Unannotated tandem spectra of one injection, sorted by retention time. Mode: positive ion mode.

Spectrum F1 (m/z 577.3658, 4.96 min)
{"mass": [110.0693,120.0818,129.1006,133.0845,144.0749,152.0583,177.1097,188.1043,213.0874,226.1520],
 "rel": [36.5,49.0,71.9,100.0,54.5,34.2,56.4,51.7,34.7,33.3]}

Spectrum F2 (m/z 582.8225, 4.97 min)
{"mass": [110.0700,120.0788,129.1016,133.0844,155.0809,177.1098,201.1228,226.1549,229.1208,582.8212],
 "rel": [18.9,17.0,36.4,16.9,17.7,14.5,23.7,14.7,12.6,100.0]}

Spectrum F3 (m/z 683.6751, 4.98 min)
{"mass": [120.0794,127.0492,129.1025,159.0748,175.1179,187.0712,201.1216,207.1114,446.2698,616.3755],
 "rel": [100.0,22.6,22.6,33.0,43.6,22.9,21.0,41.7,32.7,29.1]}

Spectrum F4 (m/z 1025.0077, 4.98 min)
{"mass": [175.1178,416.1369,446.2713,527.1693,659.2234,772.3134,787.4413,843.3417,858.4809,1025.0073],
 "rel": [61.2,61.4,100.0,57.5,52.1,55.7,92.0,74.3,75.3,58.1]}

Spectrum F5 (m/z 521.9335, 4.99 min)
{"mass": [104.0517,120.0785,129.1011,171.0736,173.1284,174.0580,201.1222,219.0779,402.2441,446.2692],
 "rel": [51.0,37.2,58.5,42.7,45.8,50.9,42.7,100.0,44.4,40.5]}

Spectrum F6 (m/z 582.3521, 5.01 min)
{"mass": [102.0669,110.0718,120.0808,129.1013,131.0690,133.0845,146.0927,155.0973,177.1099,213.0863],
 "rel": [55.7,16.0,17.2,27.4,15.6,100.0,46.0,21.4,38.3,18.0]}

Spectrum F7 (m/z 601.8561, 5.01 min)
{"mass": [129.1011,133.0850,144.0761,159.0915,166.0890,177.1100,188.1025,218.0927,221.1352,229.1165],
 "rel": [36.4,94.0,57.5,37.6,36.7,100.0,18.5,18.1,30.4,17.4]}

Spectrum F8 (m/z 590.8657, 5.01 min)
{"mass": [102.0656,124.0781,129.1013,133.0856,134.0878,144.0756,177.1097,187.1051,217.0780,217.1409],
 "rel": [13.0,17.4,29.4,100.0,12.8,29.9,48.4,15.3,13.9,17.1]}

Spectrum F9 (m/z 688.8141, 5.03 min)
{"mass": [110.0681,120.0793,129.1011,171.0764,181.0934,198.0854,216.0958,219.0785,247.0733,276.1692],
 "rel": [39.6,79.4,100.0,52.1,27.3,31.7,32.9,70.1,35.5,33.3]}

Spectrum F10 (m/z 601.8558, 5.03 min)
{"mass": [102.0676,120.0800,124.0797,129.1013,133.0851,136.0733,155.0971,177.1105,183.1503,226.1501],
 "rel": [21.2,21.7,20.9,27.0,100.0,21.7,26.1,45.6,23.7,20.3]}

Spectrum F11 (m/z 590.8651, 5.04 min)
{"mass": [120.0791,124.0795,129.1027,133.0869,143.1172,177.1105,187.0693,213.0827,226.1483,240.1387],
 "rel": [40.7,33.0,36.1,100.0,36.9,62.6,37.8,37.4,35.7,35.4]}

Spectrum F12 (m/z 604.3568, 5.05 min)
{"mass": [102.0651,120.0794,124.0795,129.1008,133.0849,155.0983,177.1114,178.1126,221.1352,226.1537],
 "rel": [48.1,18.4,40.9,20.6,100.0,32.4,54.7,14.8,20.0,13.5]}

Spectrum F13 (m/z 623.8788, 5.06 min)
{"mass": [133.0866,177.1126,393.9750,413.9813,455.9950,475.9986,477.9950,540.0131,558.0242,622.0386],
 "rel": [3.2,2.3,2.9,2.4,2.1,2.7,5.1,12.8,4.0,100.0]}

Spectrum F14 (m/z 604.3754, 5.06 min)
{"mass": [102.0695,124.0810,129.1031,131.0717,133.0871,134.0901,146.0952,155.0994,177.1135,213.0874],
 "rel": [19.2,31.5,18.4,10.6,100.0,12.8,17.5,16.8,36.8,11.6]}

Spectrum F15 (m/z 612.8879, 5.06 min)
{"mass": [102.0678,110.0722,120.0820,124.0819,129.1027,133.0870,144.0776,166.0907,177.1140,221.1396],
 "rel": [13.2,11.3,18.3,14.7,20.5,100.0,36.4,13.7,51.3,19.5]}

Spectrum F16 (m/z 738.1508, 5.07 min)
{"mass": [110.0720,129.1034,132.1022,159.0919,166.0637,203.1416,220.1092,237.1372,350.2216,451.2709],
 "rel": [36.4,37.4,45.9,57.2,45.7,65.7,53.4,100.0,57.1,45.1]}

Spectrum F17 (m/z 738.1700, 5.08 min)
{"mass": [129.1062,132.1059,159.0964,166.0661,203.1444,220.1155,237.1418,244.1016,350.2309,451.2832],
 "rel": [43.2,62.1,42.0,58.3,41.9,33.9,100.0,32.4,55.5,26.2]}

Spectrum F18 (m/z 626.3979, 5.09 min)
{"mass": [102.0714,124.0845,129.1073,133.0908,155.1023,177.1182,188.1075,541.0280,623.0536,624.0567],
 "rel": [21.5,19.7,18.6,76.1,17.5,35.7,12.5,13.7,100.0,44.9]}

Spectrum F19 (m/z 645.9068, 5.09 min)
{"mass": [102.0717,129.1054,133.0903,144.0821,146.0972,155.1007,166.0951,177.1175,188.1097,221.1455],
 "rel": [16.8,16.0,100.0,51.3,13.9,27.1,38.2,80.7,30.1,19.5]}

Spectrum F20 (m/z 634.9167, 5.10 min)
{"mass": [110.0741,129.1062,133.0898,144.0821,146.0980,155.1043,166.0949,175.1022,177.1169,221.1463],
 "rel": [14.4,19.3,100.0,20.2,16.6,15.0,17.3,14.1,64.5,18.8]}

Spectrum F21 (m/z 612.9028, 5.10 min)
{"mass": [102.0708,120.0859,129.1064,133.0908,155.0846,177.1200,185.1049,199.1165,202.1369,213.0933],
 "rel": [28.0,72.4,100.0,67.0,20.0,31.1,20.6,20.4,20.2,30.9]}

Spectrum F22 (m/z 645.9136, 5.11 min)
{"mass": [102.0717,110.0756,129.1061,133.0916,144.0828,166.0962,177.1189,188.1103,221.1487,525.3069],
 "rel": [10.7,9.5,17.6,100.0,43.6,35.1,69.8,27.4,31.9,9.4]}

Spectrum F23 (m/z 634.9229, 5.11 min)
{"mass": [102.0722,124.0851,129.1083,133.0912,144.0818,155.1035,166.0973,177.1194,213.0953,221.1457],
 "rel": [23.1,16.2,26.1,100.0,21.7,13.4,30.0,62.9,19.8,24.7]}

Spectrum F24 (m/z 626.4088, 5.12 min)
{"mass": [102.0716,124.0863,129.1078,133.0905,146.0976,155.1047,177.1190,541.0316,623.0605,624.0632],
 "rel": [25.6,11.8,18.4,54.4,7.6,7.9,18.7,10.6,100.0,36.6]}

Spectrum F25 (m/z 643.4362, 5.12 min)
{"mass": [124.0843,129.1078,133.0909,144.0830,155.1022,177.1197,188.1110,210.1256,221.1464,226.1638],
 "rel": [38.0,32.3,100.0,46.1,20.2,68.7,27.0,20.3,46.7,28.9]}

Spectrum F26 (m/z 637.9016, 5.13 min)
{"mass": [102.0718,120.0873,129.1068,133.0924,144.0833,166.0965,177.1190,201.1328,213.0961,221.1470],
 "rel": [52.3,31.0,65.3,100.0,84.0,35.8,75.0,35.7,23.4,24.4]}

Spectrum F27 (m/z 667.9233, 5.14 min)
{"mass": [102.0712,120.0841,133.0904,136.0794,144.0818,166.0955,177.1177,188.1091,221.1460,622.0504],
 "rel": [14.8,15.7,100.0,14.6,72.5,50.6,77.0,40.6,38.2,31.4]}

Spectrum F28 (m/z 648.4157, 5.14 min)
{"mass": [102.0709,120.0838,124.0838,129.1064,133.0900,146.0986,155.1054,166.0961,177.1180,221.1488],
 "rel": [44.5,19.2,27.4,21.6,100.0,23.4,22.1,13.4,58.8,18.7]}

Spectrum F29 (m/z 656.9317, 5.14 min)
{"mass": [102.0709,124.0845,133.0900,144.0813,146.0981,155.1050,166.0954,177.1184,199.1329,221.1461],
 "rel": [11.6,19.9,100.0,19.2,13.0,10.1,16.1,61.3,15.4,18.8]}

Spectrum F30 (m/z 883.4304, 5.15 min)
{"mass": [231.0696,250.1291,273.0808,388.1134,473.2047,501.2027,572.2424,573.2458,643.2823,756.3698],
 "rel": [39.1,25.2,38.9,100.0,42.8,70.5,88.4,22.1,55.1,28.1]}

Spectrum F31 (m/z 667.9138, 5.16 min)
{"mass": [129.1047,133.0889,144.0803,155.1011,166.0934,177.1156,188.1061,221.1418,265.1717,622.0450],
 "rel": [14.4,100.0,46.8,12.0,48.4,70.1,22.8,32.4,14.6,59.3]}

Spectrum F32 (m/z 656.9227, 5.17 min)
{"mass": [102.0681,120.0826,129.1053,133.0887,144.0802,155.1015,177.1150,201.1293,221.1416,226.1612],
 "rel": [23.8,12.5,24.9,100.0,22.1,32.8,79.4,15.1,12.7,11.9]}

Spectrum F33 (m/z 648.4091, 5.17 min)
{"mass": [102.0693,124.0829,129.1050,133.0886,177.1163,183.1520,187.1101,199.1126,213.1631,471.2396],
 "rel": [31.0,27.4,36.7,100.0,60.5,16.5,17.7,22.1,28.1,46.6]}

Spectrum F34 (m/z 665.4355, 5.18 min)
{"mass": [110.0724,120.0827,129.1054,133.0886,144.0801,155.1024,166.0936,177.1147,221.1432,622.0458],
 "rel": [19.3,20.0,23.8,93.0,52.0,23.3,35.2,75.6,20.8,100.0]}

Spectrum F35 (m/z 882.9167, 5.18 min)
{"mass": [110.0727,129.1042,231.0667,273.0771,388.1068,473.1986,501.1955,572.2339,573.2383,643.2722],
 "rel": [33.2,72.5,30.5,36.4,100.0,40.2,54.7,79.7,28.5,58.3]}

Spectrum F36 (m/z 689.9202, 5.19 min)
{"mass": [129.1029,133.0868,144.0787,155.1002,166.0909,177.1134,188.1061,210.1210,221.1402,232.1323],
 "rel": [10.8,100.0,54.4,14.7,47.6,70.1,28.4,9.5,25.2,13.0]}

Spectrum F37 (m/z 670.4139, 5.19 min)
{"mass": [102.0680,124.0814,129.1037,133.0874,146.0946,155.0999,168.1086,175.0963,177.1139,622.0361],
 "rel": [21.3,30.5,18.5,100.0,25.1,31.1,12.1,18.4,39.2,21.2]}

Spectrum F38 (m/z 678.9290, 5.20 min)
{"mass": [102.0679,120.0816,124.0813,133.0873,144.0786,155.0999,166.0922,177.1137,178.1172,221.1417],
 "rel": [14.1,11.9,15.9,100.0,24.5,14.4,29.3,59.4,13.5,18.8]}

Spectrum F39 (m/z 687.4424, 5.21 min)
{"mass": [110.0715,129.1042,133.0870,144.0776,155.0995,166.0905,177.1141,188.1043,210.1155,221.1403],
 "rel": [15.4,11.5,100.0,31.3,20.2,25.6,54.3,33.5,12.3,33.9]}

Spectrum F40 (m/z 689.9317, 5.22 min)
{"mass": [120.0839,129.1053,133.0897,144.0803,155.1020,166.0927,175.0985,177.1176,188.1080,221.1439],
 "rel": [20.0,26.0,82.2,99.7,17.9,40.2,17.2,100.0,25.2,42.4]}

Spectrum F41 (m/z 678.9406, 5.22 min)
{"mass": [102.0697,120.0829,129.1048,133.0894,144.0800,159.0963,166.0947,177.1169,201.1270,221.1430],
 "rel": [15.5,31.1,18.0,100.0,19.9,15.4,15.5,52.3,15.2,26.3]}

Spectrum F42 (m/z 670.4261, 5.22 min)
{"mass": [102.0698,110.0748,120.0847,124.0815,129.1047,133.0891,146.0950,177.1158,221.1441,622.0447],
 "rel": [28.8,31.2,27.1,22.8,46.8,100.0,35.4,38.5,26.0,24.3]}

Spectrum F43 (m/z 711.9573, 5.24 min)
{"mass": [129.1080,133.0915,136.0810,144.0833,166.0973,177.1201,187.1523,188.1114,215.1474,260.1173],
 "rel": [100.0,74.3,33.6,50.3,32.1,59.4,34.0,24.5,24.0,55.5]}

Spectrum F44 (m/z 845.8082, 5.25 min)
{"mass": [104.0574,129.1077,149.0804,187.1517,201.1318,215.1483,260.1181,300.1326,373.2064,732.9897],
 "rel": [25.0,83.7,35.0,57.2,33.3,38.2,100.0,27.4,40.4,28.0]}

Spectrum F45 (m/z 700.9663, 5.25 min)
{"mass": [110.0758,129.1079,133.0914,136.0815,149.0804,177.1184,187.1522,215.1485,260.1177,373.2045],
 "rel": [24.1,100.0,34.4,35.8,26.9,26.5,50.7,27.3,65.7,24.3]}

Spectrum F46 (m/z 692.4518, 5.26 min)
{"mass": [102.0726,124.0855,129.1071,133.0910,136.0815,155.1041,168.1124,177.1185,187.1484,221.1481],
 "rel": [17.5,23.0,28.5,100.0,22.4,28.1,18.2,40.1,13.3,16.1]}

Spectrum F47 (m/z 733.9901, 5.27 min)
{"mass": [120.0883,129.1117,133.0956,136.0864,144.0870,166.1017,177.1245,188.1169,210.1313,221.1530],
 "rel": [15.5,35.4,100.0,13.7,50.5,44.9,66.2,25.3,26.4,14.7]}

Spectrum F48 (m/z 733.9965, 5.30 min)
{"mass": [102.0748,120.0913,129.1119,133.0958,144.0882,155.1107,166.1020,177.1260,188.1180,221.1541],
 "rel": [12.7,19.7,23.5,100.0,61.8,15.7,40.8,69.3,23.1,25.5]}

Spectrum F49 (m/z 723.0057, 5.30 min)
{"mass": [102.0739,110.0791,120.0898,129.1127,133.0966,136.0857,144.0886,159.1032,177.1256,221.1550],
 "rel": [29.1,28.2,61.4,91.2,100.0,38.0,30.9,21.6,75.5,21.0]}

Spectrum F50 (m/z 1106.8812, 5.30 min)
{"mass": [110.0796,129.1122,136.0854,240.1161,257.2165,258.1283,259.1322,329.1714,458.2279,480.3209],
 "rel": [24.8,100.0,23.4,46.4,16.0,33.3,16.8,44.6,23.3,29.6]}

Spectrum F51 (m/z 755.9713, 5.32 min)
{"mass": [124.0837,129.1055,133.0893,144.0800,166.0930,177.1163,188.1075,210.1207,221.1444,232.1353],
 "rel": [10.9,15.2,100.0,39.9,58.6,61.2,26.1,13.3,29.0,15.3]}

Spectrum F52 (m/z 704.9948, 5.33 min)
{"mass": [104.0552,110.0737,120.0837,129.1054,136.0789,186.1287,187.1490,215.1434,260.1130,373.1997],
 "rel": [22.0,23.8,24.7,100.0,40.3,22.9,44.2,21.4,62.1,29.8]}

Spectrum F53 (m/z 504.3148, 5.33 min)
{"mass": [102.0692,124.0838,131.0633,133.0894,144.0805,146.0972,166.0927,177.1166,221.1450,393.2187],
 "rel": [47.6,26.9,17.7,100.0,64.7,19.7,25.2,83.1,19.5,16.9]}

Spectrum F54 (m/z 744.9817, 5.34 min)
{"mass": [110.0743,124.0833,129.1062,133.0894,144.0796,146.0977,166.0937,177.1165,199.1296,221.1445],
 "rel": [15.9,17.3,28.2,100.0,17.7,20.2,17.2,83.3,18.7,19.7]}

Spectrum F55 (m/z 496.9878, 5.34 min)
{"mass": [102.0693,124.0830,133.0896,144.0809,146.0969,166.0930,177.1175,221.1421,393.2213,437.2459],
 "rel": [53.2,32.7,100.0,15.1,9.6,25.1,63.3,23.5,13.0,16.6]}

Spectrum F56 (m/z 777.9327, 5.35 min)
{"mass": [129.0963,133.0795,136.0686,144.0710,166.0820,177.1042,188.0952,210.1089,221.1285,260.0945],
 "rel": [53.9,100.0,25.1,72.5,41.1,74.6,38.0,25.1,36.7,23.0]}

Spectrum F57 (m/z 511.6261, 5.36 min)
{"mass": [102.0626,124.0754,133.0803,144.0711,146.0874,166.0823,177.1048,221.1286,393.1954,437.2214],
 "rel": [35.7,32.0,100.0,28.7,17.2,12.7,69.4,13.9,15.9,12.4]}

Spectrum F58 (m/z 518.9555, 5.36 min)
{"mass": [102.0627,124.0758,133.0802,144.0699,146.0872,155.0928,166.0824,174.0657,177.1044,221.1290],
 "rel": [23.4,22.2,100.0,58.7,21.9,21.8,36.9,23.5,86.3,31.2]}

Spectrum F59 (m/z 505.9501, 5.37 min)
{"mass": [102.0630,111.0678,120.0752,124.0756,133.0800,134.0843,146.0876,155.0920,177.1041,221.1280],
 "rel": [55.3,11.5,18.2,25.1,100.0,8.8,17.9,10.9,32.8,8.4]}

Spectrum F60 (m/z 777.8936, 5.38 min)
{"mass": [110.0606,129.0896,130.0527,133.0728,136.0628,159.0768,169.1181,226.1343,251.0796,312.1263],
 "rel": [25.2,44.4,25.9,31.9,100.0,61.7,23.3,19.0,22.5,19.3]}

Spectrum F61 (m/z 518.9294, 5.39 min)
{"mass": [102.0575,117.0797,124.0688,131.0581,133.0737,144.0634,146.0777,155.0872,177.0957,221.1167],
 "rel": [52.3,14.5,31.7,12.6,100.0,14.1,27.9,19.0,48.9,21.6]}

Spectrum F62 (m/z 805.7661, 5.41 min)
{"mass": [110.0648,129.0951,130.0577,136.0681,159.0824,169.1234,226.1422,251.0892,312.1374,802.9135],
 "rel": [21.1,41.9,19.7,100.0,53.9,19.5,14.5,15.2,14.1,12.3]}

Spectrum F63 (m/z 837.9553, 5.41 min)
{"mass": [110.0652,129.0948,130.0577,136.0679,159.0825,169.1240,197.1175,201.1121,251.0883,312.1389],
 "rel": [16.1,45.9,18.2,100.0,45.3,19.0,12.7,16.2,18.2,17.2]}

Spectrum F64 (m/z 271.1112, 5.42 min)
{"mass": [105.0627,154.0559,162.0269,198.0263,199.0293,200.0213,206.0838,207.0924,225.0479,240.0716],
 "rel": [3.3,3.6,4.9,100.0,14.1,4.5,3.7,3.6,10.8,11.4]}

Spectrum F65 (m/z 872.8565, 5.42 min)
{"mass": [110.0647,129.0949,130.0578,136.0679,159.0825,169.1242,186.1139,226.1424,251.0891,312.1385],
 "rel": [18.1,40.3,13.1,100.0,42.4,20.3,13.7,13.5,17.3,20.3]}

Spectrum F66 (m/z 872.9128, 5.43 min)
{"mass": [110.0715,129.1025,130.0654,136.0761,159.0921,169.1338,201.1235,226.1544,251.1045,312.1566],
 "rel": [17.6,44.2,19.3,100.0,42.2,14.0,15.0,13.3,13.4,13.6]}

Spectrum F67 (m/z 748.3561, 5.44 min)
{"mass": [110.0712,129.1025,130.0654,136.0760,137.0792,159.0918,169.1342,197.1289,251.1036,312.1560],
 "rel": [24.0,29.1,19.0,100.0,12.7,41.9,18.6,11.5,13.7,16.3]}

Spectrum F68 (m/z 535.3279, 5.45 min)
{"mass": [89.0592,102.0673,124.0798,133.0861,134.0892,144.0772,146.0932,155.1003,177.1126,221.1389],
 "rel": [9.0,66.3,38.8,100.0,8.8,12.5,20.2,23.8,59.6,11.8]}

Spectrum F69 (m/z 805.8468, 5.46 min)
{"mass": [110.0710,129.1024,130.0651,136.0759,159.0918,169.1335,197.1290,201.1242,251.1038,312.1572],
 "rel": [16.5,42.3,21.6,100.0,52.1,18.5,13.6,14.3,17.2,16.9]}

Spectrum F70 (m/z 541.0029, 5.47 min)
{"mass": [102.0684,124.0817,131.0710,133.0852,144.0753,146.0937,155.0990,166.0904,177.1129,393.2086],
 "rel": [23.8,36.3,17.7,100.0,31.4,23.4,21.3,27.9,60.1,24.4]}

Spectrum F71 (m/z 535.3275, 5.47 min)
{"mass": [89.0585,102.0677,117.0925,120.0813,124.0801,131.0735,133.0863,146.0922,155.0996,177.1139],
 "rel": [11.0,17.1,11.0,11.5,23.9,11.2,100.0,11.6,17.5,31.3]}

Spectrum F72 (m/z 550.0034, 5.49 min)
{"mass": [102.0678,124.0804,133.0860,139.0530,144.0780,146.0949,155.0979,177.1127,178.1146,221.1397],
 "rel": [46.6,25.9,100.0,11.7,11.4,20.5,7.7,44.4,7.0,9.2]}

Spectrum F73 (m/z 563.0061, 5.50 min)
{"mass": [102.0668,124.0805,131.0678,133.0861,144.0764,146.0938,155.0988,166.0900,177.1121,221.1394],
 "rel": [42.1,38.6,10.5,100.0,16.8,15.3,19.8,14.0,65.4,20.8]}

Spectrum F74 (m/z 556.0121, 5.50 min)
{"mass": [102.0681,124.0814,133.0857,144.0767,146.0925,155.1003,166.0917,168.1079,177.1121,221.1383],
 "rel": [20.3,44.0,100.0,20.3,36.3,24.5,20.3,19.7,67.6,25.6]}

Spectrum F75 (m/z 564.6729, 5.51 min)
{"mass": [102.0665,111.0719,124.0800,133.0846,134.0883,144.0750,146.0927,155.0968,175.0930,177.1113],
 "rel": [33.7,9.1,39.2,100.0,7.5,7.5,18.3,20.2,8.1,57.0]}

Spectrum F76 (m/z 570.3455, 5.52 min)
{"mass": [102.0665,124.0797,133.0843,144.0754,146.0919,155.0973,166.0880,177.1104,265.1624,393.2054],
 "rel": [33.8,31.6,100.0,29.6,29.1,17.3,17.8,72.1,10.8,10.7]}

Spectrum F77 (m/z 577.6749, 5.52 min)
{"mass": [102.0663,124.0799,133.0845,134.0874,144.0748,146.0921,166.0889,177.1102,188.1017,221.1368],
 "rel": [28.2,28.9,100.0,11.2,24.5,21.6,14.9,56.1,11.5,19.2]}

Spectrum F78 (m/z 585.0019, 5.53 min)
{"mass": [102.0662,124.0793,133.0851,144.0757,146.0923,155.0959,166.0886,177.1104,188.1008,221.1358],
 "rel": [30.6,35.6,100.0,44.2,15.3,24.8,43.3,89.1,13.3,23.1]}

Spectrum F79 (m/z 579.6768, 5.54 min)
{"mass": [102.0648,124.0779,133.0833,134.0858,144.0749,146.0913,155.0961,166.0883,177.1084,221.1352],
 "rel": [45.9,36.1,100.0,12.6,15.3,17.0,15.6,11.6,40.8,8.8]}

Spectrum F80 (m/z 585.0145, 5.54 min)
{"mass": [102.0657,124.0778,133.0835,144.0743,146.0909,155.0965,166.0869,177.1095,188.1009,221.1340],
 "rel": [45.3,43.6,100.0,40.3,20.9,18.3,22.0,63.3,12.6,17.2]}

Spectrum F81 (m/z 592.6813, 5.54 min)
{"mass": [102.0657,124.0778,133.0841,144.0737,146.0905,155.0956,166.0858,177.1094,188.1006,221.1340],
 "rel": [39.7,44.0,100.0,60.2,27.2,22.9,43.4,99.4,40.1,44.4]}

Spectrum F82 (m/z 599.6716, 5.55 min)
{"mass": [102.0658,124.0790,133.0835,134.0870,144.0737,146.0906,166.0870,177.1090,188.0995,221.1346],
 "rel": [23.8,19.6,100.0,15.1,51.9,16.1,55.6,66.4,18.9,23.7]}

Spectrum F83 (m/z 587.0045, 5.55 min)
{"mass": [102.0661,124.0779,133.0834,144.0741,146.0894,155.0963,166.0855,168.1028,177.1094,188.1001],
 "rel": [38.4,28.7,100.0,23.0,29.0,19.4,16.1,17.9,70.8,14.1]}

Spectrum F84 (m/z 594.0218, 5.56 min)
{"mass": [102.0669,124.0797,133.0849,144.0759,146.0926,155.0996,166.0895,177.1106,188.1011,221.1371],
 "rel": [55.7,28.8,100.0,18.4,21.1,18.1,19.4,49.2,12.9,9.4]}

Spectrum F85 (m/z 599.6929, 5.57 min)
{"mass": [102.0656,124.0802,133.0844,144.0754,146.0917,166.0887,177.1122,188.1006,221.1369,393.2100],
 "rel": [25.0,18.1,100.0,21.5,14.1,15.9,52.9,10.9,13.9,11.3]}

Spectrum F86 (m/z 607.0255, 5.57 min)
{"mass": [102.0670,124.0797,133.0853,144.0757,146.0928,166.0875,175.0924,177.1108,188.1029,221.1377],
 "rel": [15.7,24.0,97.2,60.5,23.8,32.6,15.3,100.0,13.3,34.3]}

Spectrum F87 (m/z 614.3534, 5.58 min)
{"mass": [102.0662,124.0805,133.0851,144.0750,146.0920,155.0966,166.0893,177.1102,188.1015,210.1148],
 "rel": [25.9,23.9,100.0,56.6,15.7,18.6,44.9,81.6,34.4,31.5]}

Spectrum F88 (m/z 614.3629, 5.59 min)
{"mass": [102.0663,124.0797,133.0848,144.0755,146.0924,166.0889,175.0936,177.1106,188.0996,221.1383],
 "rel": [31.2,20.7,100.0,37.7,18.8,34.0,17.0,69.7,21.2,26.6]}

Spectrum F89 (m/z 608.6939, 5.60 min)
{"mass": [102.0668,124.0803,129.1012,133.0849,144.0760,146.0924,155.0959,166.0855,177.1095,221.1362],
 "rel": [55.1,36.4,10.5,100.0,20.1,23.8,22.2,15.7,44.0,18.8]}

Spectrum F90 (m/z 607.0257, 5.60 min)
{"mass": [102.0666,124.0792,129.1012,133.0843,144.0766,146.0932,155.0979,166.0887,177.1109,221.1339],
 "rel": [55.7,33.3,14.9,100.0,16.4,18.8,26.4,10.6,54.9,12.1]}

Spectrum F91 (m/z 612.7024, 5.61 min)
{"mass": [102.0659,124.0795,133.0847,144.0754,146.0936,155.0975,166.0878,177.1098,188.1016,221.1369],
 "rel": [29.8,27.8,100.0,19.6,19.4,15.4,21.2,62.0,13.0,14.3]}

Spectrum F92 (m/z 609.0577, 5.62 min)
{"mass": [102.0701,124.0858,129.1068,133.0902,146.0985,155.1027,166.0938,177.1180,188.1070,221.1450],
 "rel": [29.5,40.8,16.2,100.0,22.8,13.7,14.3,58.3,12.1,21.1]}

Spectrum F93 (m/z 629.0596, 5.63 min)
{"mass": [102.0706,124.0843,129.1084,133.0904,144.0808,155.1043,166.0944,177.1169,188.1080,221.1446],
 "rel": [27.1,35.4,13.7,100.0,46.6,12.6,28.8,73.2,16.2,41.3]}

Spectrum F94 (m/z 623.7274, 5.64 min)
{"mass": [133.0879,393.9813,413.9879,455.9984,476.0055,478.0016,540.0207,558.0316,622.0475],
 "rel": [2.5,3.2,2.3,2.3,2.2,4.2,11.3,3.6,100.0]}

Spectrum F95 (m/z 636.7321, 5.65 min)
{"mass": [102.0700,124.0828,133.0881,134.0916,144.0800,146.0967,155.1024,166.0928,168.1052,177.1166],
 "rel": [28.7,17.4,100.0,10.8,25.4,19.7,17.1,21.2,11.8,54.3]}

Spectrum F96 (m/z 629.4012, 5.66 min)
{"mass": [102.0698,110.0732,124.0840,133.0887,144.0805,146.0945,177.1169,187.0762,221.1424,435.2267],
 "rel": [51.1,37.3,29.4,100.0,48.2,28.1,50.5,27.5,24.6,24.2]}

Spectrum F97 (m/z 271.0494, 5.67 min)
{"mass": [140.0186,142.0151,158.0385,165.0124,167.0087,207.0810,208.0882,226.0301,243.0553,271.0493],
 "rel": [54.8,15.0,7.8,38.5,10.4,9.8,53.5,15.7,18.5,100.0]}

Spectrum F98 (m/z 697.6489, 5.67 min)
{"mass": [120.0740,129.0953,136.0683,147.1033,247.0943,248.1468,265.1042,275.0884,332.1065,446.2379],
 "rel": [29.5,18.4,66.6,22.6,64.7,35.2,100.0,47.9,26.3,34.2]}

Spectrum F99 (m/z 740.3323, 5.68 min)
{"mass": [120.0744,129.0587,129.0957,136.0675,147.1040,187.0612,247.0929,248.1467,258.0950,446.2392],
 "rel": [47.3,36.2,34.3,100.0,30.2,47.3,40.3,55.2,90.1,53.8]}

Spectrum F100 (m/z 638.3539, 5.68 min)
{"mass": [102.0617,111.0660,120.0725,129.0933,133.0790,136.0676,144.0691,146.0844,177.1017,232.1224],
 "rel": [40.8,20.0,25.4,46.2,100.0,26.9,23.2,41.7,30.3,22.2]}

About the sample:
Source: Homo sapiens
Mass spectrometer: maXis
Method: aqueous extract, maXis
Material: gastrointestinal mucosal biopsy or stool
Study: Human dataset
Tags: Human, Gastrointestinal tract
Repository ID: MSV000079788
